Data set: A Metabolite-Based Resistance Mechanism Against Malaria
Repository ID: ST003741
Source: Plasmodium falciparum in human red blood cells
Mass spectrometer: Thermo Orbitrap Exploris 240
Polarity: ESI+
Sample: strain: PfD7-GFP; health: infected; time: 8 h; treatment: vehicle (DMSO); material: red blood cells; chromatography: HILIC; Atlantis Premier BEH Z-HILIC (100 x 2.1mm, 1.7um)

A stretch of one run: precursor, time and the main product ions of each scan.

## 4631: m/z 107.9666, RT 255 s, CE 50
'42.4920','0.847'
'46.7880','0.947'
'55.8995','1.000'
'67.0913','0.945'

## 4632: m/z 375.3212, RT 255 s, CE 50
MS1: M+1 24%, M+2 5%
'59.8369','0.891'
'76.6150','0.888'
'264.2994','0.843'
'270.1508','1.000'

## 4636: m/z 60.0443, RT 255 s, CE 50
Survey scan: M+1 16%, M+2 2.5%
'42.0338','0.013'
'43.0178','0.360'
'60.0443','1.000'

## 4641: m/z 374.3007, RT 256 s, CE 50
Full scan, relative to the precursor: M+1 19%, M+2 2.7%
'72.9192','0.880'
'144.1714','1.000'
'230.2834','0.937'
'306.0040','0.955'
'325.3808','0.894'

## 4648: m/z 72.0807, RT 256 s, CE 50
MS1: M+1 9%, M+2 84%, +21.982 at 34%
'41.1851','0.176'
'72.0807','1.000'

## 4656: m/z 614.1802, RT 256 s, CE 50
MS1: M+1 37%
'342.4118','0.082'
'480.1243','0.108'
'481.1328','0.194'
'495.1456','0.578'
'496.1547','0.947'
'555.1661','0.966'
'614.1817','1.000'

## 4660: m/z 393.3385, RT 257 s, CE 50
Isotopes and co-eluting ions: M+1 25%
'95.8669','0.098'
'113.9857','0.107'
'250.1590','0.149'
'251.1683','0.121'
'314.1883','0.101'
'322.2527','1.000'

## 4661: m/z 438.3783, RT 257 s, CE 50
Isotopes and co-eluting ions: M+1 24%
'54.8647','0.617'
'88.0595','0.653'
'89.0601','1.000'
'163.4831','0.669'
'194.6631','0.805'
'376.2357','0.740'

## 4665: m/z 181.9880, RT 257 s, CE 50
'68.1974','0.802'
'73.5681','0.958'
'82.3312','0.903'
'84.2479','0.852'
'104.1733','1.000'
'178.0091','0.882'

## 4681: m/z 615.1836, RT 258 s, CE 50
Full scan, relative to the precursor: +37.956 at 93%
'94.1202','0.159'
'142.9385','0.155'
'310.2789','0.190'
'436.6729','0.161'
'496.1530','0.367'
'497.1582','0.581'
'556.1724','0.526'
'615.1848','1.000'

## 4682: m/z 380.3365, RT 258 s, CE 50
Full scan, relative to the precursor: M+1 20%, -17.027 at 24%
'81.3423','0.919'
'225.8280','1.000'

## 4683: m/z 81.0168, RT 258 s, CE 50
'42.3514','0.187'
'44.5337','0.213'
'81.0169','1.000'

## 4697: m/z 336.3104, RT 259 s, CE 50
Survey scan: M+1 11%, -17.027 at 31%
'64.5501','0.911'
'87.4407','0.931'
'152.5244','1.000'

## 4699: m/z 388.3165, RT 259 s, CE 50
'108.9880','0.834'
'127.1560','0.862'
'159.9278','0.836'
'167.9524','0.822'
'185.7875','0.992'
'209.9016','0.854'
'211.8947','0.815'
'223.0569','1.000'
'253.9250','0.820'
'311.2713','0.869'

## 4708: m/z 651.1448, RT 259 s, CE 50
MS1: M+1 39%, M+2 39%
'199.0802','0.178'
'482.1190','0.529'
'483.1292','0.866'
'497.1444','0.629'
'498.1528','0.472'
'542.1438','0.374'
'557.1653','0.489'
'615.1644','1.000'
'651.1453','0.352'

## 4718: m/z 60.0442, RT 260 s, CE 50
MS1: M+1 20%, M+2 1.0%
'42.0338','0.009'
'43.0178','0.314'
'60.0443','1.000'

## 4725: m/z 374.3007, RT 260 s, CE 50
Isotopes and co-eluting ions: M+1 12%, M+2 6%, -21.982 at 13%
'50.2419','0.898'
'53.9642','1.000'
'187.3651','0.998'
'194.7548','0.882'
'201.3000','0.886'
'305.0089','0.875'
'365.2824','0.961'

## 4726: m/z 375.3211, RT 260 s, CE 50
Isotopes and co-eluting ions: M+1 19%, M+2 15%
'50.2781','1.000'
'284.0367','0.963'
'313.4641','0.994'
'321.0102','0.970'

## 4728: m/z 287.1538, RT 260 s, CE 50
'81.0697','0.290'
'97.0051','0.291'
'101.0490','0.209'
'177.0678','0.835'
'180.0814','1.000'
'190.7869','0.248'

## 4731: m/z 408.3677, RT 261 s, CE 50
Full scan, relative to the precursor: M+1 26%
'53.2022','1.000'
'54.2734','0.878'
'55.3874','0.854'
'57.6418','0.827'
'58.4605','0.845'
'76.2472','0.967'
'95.8065','0.919'
'116.3885','0.907'
'131.0647','0.964'

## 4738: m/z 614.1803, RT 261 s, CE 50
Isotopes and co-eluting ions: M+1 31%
'142.0280','0.089'
'243.9022','0.093'
'481.1333','0.142'
'495.1451','0.562'
'496.1536','1.000'
'555.1662','0.733'
'614.1792','0.981'

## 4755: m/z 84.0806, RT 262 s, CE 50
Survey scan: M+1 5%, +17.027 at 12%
'42.0337','1.000'
'84.0811','0.177'

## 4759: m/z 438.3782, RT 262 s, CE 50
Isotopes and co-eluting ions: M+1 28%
'50.7812','0.835'
'53.5301','0.931'
'54.3204','0.840'
'66.6055','0.888'
'89.0599','1.000'
'351.9754','0.901'
'398.0456','0.917'

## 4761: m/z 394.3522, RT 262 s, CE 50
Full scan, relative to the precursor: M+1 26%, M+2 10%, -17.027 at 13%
'67.6217','0.553'
'70.5067','0.598'
'93.4386','0.688'
'122.6908','0.613'
'128.3690','0.710'
'176.8313','0.648'
'195.2849','0.593'
'323.2559','1.000'
'394.3504','0.978'

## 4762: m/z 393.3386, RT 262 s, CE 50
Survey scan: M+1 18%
'51.2641','0.209'
'53.4175','0.203'
'55.2533','0.230'
'58.3764','0.203'
'59.1780','0.232'
'96.1633','0.243'
'200.5882','0.244'
'251.1674','0.236'
'322.2538','1.000'
'389.3552','0.218'

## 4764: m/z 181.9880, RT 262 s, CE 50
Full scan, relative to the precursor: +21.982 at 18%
'102.1068','0.896'
'104.1047','0.959'
'151.8490','1.000'

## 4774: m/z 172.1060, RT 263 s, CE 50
'67.0543','0.448'
'101.1577','0.138'
'109.1014','0.380'
'126.1004','1.000'

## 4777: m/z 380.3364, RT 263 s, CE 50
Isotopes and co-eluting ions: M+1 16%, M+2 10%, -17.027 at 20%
'51.5054','0.870'
'66.1751','1.000'
'77.7557','0.850'

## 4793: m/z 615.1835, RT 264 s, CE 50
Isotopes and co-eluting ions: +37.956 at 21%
'188.2207','0.222'
'390.4366','0.200'
'496.1486','0.458'
'497.1566','0.772'
'524.2447','0.205'
'556.1727','0.886'
'615.1790','1.000'

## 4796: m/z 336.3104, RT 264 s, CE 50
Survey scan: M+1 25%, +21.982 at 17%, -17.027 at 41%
'52.1996','0.888'
'54.1367','0.997'
'85.0901','1.000'
'85.6387','0.852'
'124.4967','0.969'

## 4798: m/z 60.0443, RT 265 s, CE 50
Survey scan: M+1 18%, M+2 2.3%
'42.0338','0.009'
'43.0178','0.313'
'60.0443','1.000'

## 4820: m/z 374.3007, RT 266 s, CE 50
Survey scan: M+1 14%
'50.2399','0.875'
'53.4315','1.000'
'86.6495','0.815'
'91.8515','0.809'
'119.8166','0.869'

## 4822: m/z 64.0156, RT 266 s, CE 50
'42.6948','0.711'
'52.0461','0.741'
'57.8797','1.000'

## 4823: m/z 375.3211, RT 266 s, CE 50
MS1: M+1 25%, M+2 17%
'73.3672','0.788'
'95.4035','0.764'
'100.9224','0.806'
'123.5799','0.855'
'145.6406','0.824'
'198.9206','1.000'
'214.1920','0.830'

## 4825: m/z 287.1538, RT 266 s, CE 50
'75.9960','0.275'
'81.0699','0.420'
'97.0053','0.485'
'159.9753','0.319'
'177.0680','1.000'
'180.0815','0.881'

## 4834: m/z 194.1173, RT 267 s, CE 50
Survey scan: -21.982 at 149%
'58.0653','0.348'
'67.9776','0.211'
'135.0439','1.000'
'194.1177','0.639'

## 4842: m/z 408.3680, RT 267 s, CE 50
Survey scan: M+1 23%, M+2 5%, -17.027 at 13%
'99.1321','0.739'
'163.8780','0.726'
'173.1420','0.754'
'293.9172','1.000'
'381.0966','0.747'

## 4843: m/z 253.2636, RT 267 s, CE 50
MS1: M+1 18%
'78.9644','0.305'
'85.0762','0.400'
'85.0824','0.347'
'253.2652','1.000'

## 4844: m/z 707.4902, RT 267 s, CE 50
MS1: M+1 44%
'80.8987','0.866'
'100.1687','0.918'
'227.8246','0.791'
'334.5622','0.838'
'412.9150','1.000'

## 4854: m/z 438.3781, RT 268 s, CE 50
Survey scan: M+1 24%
'65.0963','0.685'
'66.0042','0.775'
'89.0601','1.000'
'94.2006','0.812'
'121.5921','0.792'
'130.2262','0.722'
'144.3517','0.807'
'152.3239','0.867'

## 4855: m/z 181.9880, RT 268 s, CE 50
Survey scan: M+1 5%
'41.8143','1.000'
'151.9055','0.967'

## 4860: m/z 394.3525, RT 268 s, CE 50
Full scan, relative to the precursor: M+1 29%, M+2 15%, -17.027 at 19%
'53.8132','0.807'
'54.6492','0.853'
'56.2702','0.794'
'79.8803','0.850'
'81.7318','1.000'
'95.4328','0.842'
'120.1116','0.949'
'124.2223','0.768'
'149.4508','0.897'
'187.4750','0.900'

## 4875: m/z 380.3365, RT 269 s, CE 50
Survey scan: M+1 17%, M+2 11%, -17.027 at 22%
'59.0727','0.845'
'153.1086','1.000'
'286.2548','0.796'
'352.2590','0.852'

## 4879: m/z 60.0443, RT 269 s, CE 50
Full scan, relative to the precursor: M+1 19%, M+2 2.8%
'42.0338','0.016'
'43.0178','0.357'
'60.0443','1.000'

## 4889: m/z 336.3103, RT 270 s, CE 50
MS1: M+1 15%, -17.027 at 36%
'56.1791','0.845'
'57.2145','0.776'
'60.3410','0.948'
'62.1151','0.880'
'67.2754','0.852'
'74.6953','0.792'
'90.9321','0.824'
'111.9862','0.978'
'131.6137','1.000'
'293.5652','0.892'

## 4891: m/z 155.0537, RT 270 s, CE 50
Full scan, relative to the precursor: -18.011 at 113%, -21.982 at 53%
'42.1143','0.564'
'57.4515','0.534'
'67.0542','1.000'
'76.8523','0.565'
'79.1299','0.491'
'155.0529','0.542'

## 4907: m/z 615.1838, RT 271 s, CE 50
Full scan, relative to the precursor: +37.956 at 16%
'86.0867','0.141'
'349.1628','0.160'
'482.1284','0.262'
'496.1478','0.330'
'497.1520','0.762'
'556.1725','0.655'
'615.1821','1.000'

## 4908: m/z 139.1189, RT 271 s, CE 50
'71.0608','0.132'
'92.1100','0.741'
'114.1121','0.133'
'121.0397','0.350'
'139.1227','1.000'

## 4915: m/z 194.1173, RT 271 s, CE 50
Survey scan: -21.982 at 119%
'43.9040','0.216'
'58.0652','0.428'
'135.0441','1.000'
'194.1183','0.580'

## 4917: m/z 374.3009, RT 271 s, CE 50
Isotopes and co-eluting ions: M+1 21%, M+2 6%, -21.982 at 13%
'76.7168','0.904'
'83.6736','0.972'
'94.8433','1.000'
'159.6669','0.944'
'236.1051','0.867'
'248.7585','0.910'

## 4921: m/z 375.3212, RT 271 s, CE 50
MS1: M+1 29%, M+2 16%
'64.9575','0.913'
'91.9258','0.823'
'153.8522','0.875'
'188.7736','0.842'
'198.1605','0.887'
'200.8350','0.840'
'229.8080','0.975'
'306.0056','1.000'
'317.8009','0.958'
'345.2633','0.855'

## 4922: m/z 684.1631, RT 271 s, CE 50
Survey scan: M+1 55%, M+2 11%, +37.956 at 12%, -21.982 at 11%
'90.8654','0.575'
'95.0522','0.609'
'137.0972','0.673'
'244.1269','0.665'
'308.9989','0.673'
'335.6735','0.553'
'521.1368','1.000'

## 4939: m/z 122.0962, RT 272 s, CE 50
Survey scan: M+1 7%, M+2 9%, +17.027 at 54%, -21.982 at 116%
'101.3551','0.071'
'122.0964','1.000'

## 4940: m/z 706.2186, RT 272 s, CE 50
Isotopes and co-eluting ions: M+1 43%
'153.9212','0.481'
'497.1610','0.522'
'557.1595','0.871'
'616.1759','1.000'

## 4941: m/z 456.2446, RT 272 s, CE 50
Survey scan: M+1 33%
'58.8199','0.234'
'65.7198','0.309'
'86.1341','0.278'
'96.7773','0.227'
'108.1516','0.267'
'109.9407','0.241'
'110.0714','1.000'
'127.4492','0.240'
'141.5156','0.236'
'217.3256','0.225'

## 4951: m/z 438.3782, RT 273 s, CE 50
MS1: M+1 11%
'89.0598','1.000'
'156.0489','0.621'
'390.1621','0.691'
'412.0896','0.776'

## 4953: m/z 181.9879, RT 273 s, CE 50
'42.9546','0.601'
'112.9672','1.000'
'127.9695','0.659'

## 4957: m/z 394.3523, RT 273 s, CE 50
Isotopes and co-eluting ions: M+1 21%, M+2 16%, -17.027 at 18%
'52.8619','0.899'
'103.8824','0.814'
'203.8578','0.790'
'213.0359','0.796'
'242.6128','1.000'

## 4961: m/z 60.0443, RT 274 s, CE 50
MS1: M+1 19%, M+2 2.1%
'42.0338','0.014'
'43.0178','0.375'
'60.0443','1.000'

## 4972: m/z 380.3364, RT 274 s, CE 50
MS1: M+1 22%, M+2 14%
'81.8936','1.000'
'177.8084','0.969'
